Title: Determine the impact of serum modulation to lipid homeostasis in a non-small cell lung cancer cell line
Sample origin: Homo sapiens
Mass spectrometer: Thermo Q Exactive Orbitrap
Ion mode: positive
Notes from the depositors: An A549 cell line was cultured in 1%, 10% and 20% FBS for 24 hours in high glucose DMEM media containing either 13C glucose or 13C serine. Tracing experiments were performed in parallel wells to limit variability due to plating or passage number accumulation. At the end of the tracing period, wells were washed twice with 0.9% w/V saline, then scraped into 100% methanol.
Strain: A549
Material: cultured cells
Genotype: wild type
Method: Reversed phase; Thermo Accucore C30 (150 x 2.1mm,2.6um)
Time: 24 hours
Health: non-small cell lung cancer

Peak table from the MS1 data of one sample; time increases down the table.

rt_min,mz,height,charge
15.13,397.146,6.4e5,1
15.13,355.368,4.3e5,1
15.13,384.402,3.0e5,-
15.13,647.421,2.7e5,1
15.13,321.314,2.7e5,-
15.13,645.271,2.1e5,-
15.13,420.222,2.1e5,-
15.13,341.099,2.0e5,-
15.13,433.331,1.5e5,1
15.13,389.250,1.3e5,-
15.13,329.156,1.2e5,-
15.13,352.232,1.2e5,-
15.13,519.241,1.1e5,-
15.13,675.507,1.1e5,-
15.22,376.297,1.1e5,-
15.24,441.297,2.2e5,-
15.26,710.490,2.1e5,1
15.26,682.459,1.4e5,1
15.26,665.432,1.0e5,1
15.31,582.544,1.4e5,-
15.40,892.578,1.7e5,1
15.42,886.558,2.6e5,1
15.46,692.521,1.1e5,-
15.49,791.307,1.6e5,-
15.52,670.241,4.5e5,1
15.54,661.526,1.4e5,1
15.59,694.458,1.9e5,1
15.60,649.401,2.3e5,1
15.60,666.427,2.0e5,1
15.60,434.169,1.0e5,-
15.64,779.589,2.0e5,1
15.66,463.378,1.5e5,1
15.66,776.580,1.0e5,-
15.67,696.474,7.0e5,1
15.67,485.360,1.1e5,1
15.68,774.280,1.1e5,-
15.70,791.306,2.1e5,1
15.72,688.179,2.1e5,-
15.72,819.338,1.2e5,1
15.72,878.282,1.0e5,-
